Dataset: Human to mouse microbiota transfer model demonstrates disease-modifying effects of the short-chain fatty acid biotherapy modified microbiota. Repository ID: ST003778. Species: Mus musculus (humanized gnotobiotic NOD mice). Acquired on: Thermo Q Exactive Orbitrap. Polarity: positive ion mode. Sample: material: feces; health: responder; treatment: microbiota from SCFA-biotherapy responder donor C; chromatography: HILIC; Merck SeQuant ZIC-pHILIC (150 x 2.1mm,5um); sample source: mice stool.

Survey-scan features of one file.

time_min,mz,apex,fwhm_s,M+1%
6.11,248.0922,1.2e6,42,-
6.13,224.0922,2.2e6,47,-
6.13,220.1185,1.2e6,89,-
6.13,293.1495,1.1e6,31,-
6.14,254.1027,3.0e6,85,-
6.14,262.1654,1.7e6,65,-
6.14,361.1403,1.3e6,45,-
6.14,217.1187,9.8e5,33,-
6.16,312.1076,5.1e6,47,23
6.16,225.1236,3.2e6,50,-
6.16,233.1499,2.9e6,49,-
6.16,324.1442,2.2e6,29,-
6.16,267.1342,2.1e6,95,-
6.16,218.1029,1.8e6,61,-
6.16,397.1132,1.5e6,31,-
6.16,246.0978,1.5e6,28,-
6.16,278.1023,1.5e6,46,-
6.16,194.0820,1.3e6,57,-
6.16,251.1030,1.3e6,38,-
6.16,154.0867,1.2e6,38,-
6.16,284.1256,1.2e6,36,-
6.16,293.1137,1.1e6,35,-
6.16,166.0867,1.1e6,51,-
6.16,329.1149,9.5e5,8,-
6.18,352.1380,2.8e6,41,-
6.18,256.1183,2.7e6,41,-
6.18,294.0971,2.7e6,45,-
6.18,182.0813,2.1e6,81,-
6.18,255.1336,2.1e6,68,-
6.18,281.0921,2.0e6,32,-
6.18,116.0708,1.9e6,57,-
6.18,229.1187,1.5e6,58,-
6.18,262.1077,1.4e6,34,-
6.18,295.1293,1.4e6,38,-
6.18,253.1187,1.3e6,46,-
6.18,277.0477,1.3e6,51,-
6.18,168.1137,1.1e6,39,-
6.18,316.1538,1.1e6,6,-
6.18,168.0660,1.0e6,6,-
6.18,301.1193,9.7e5,14,-
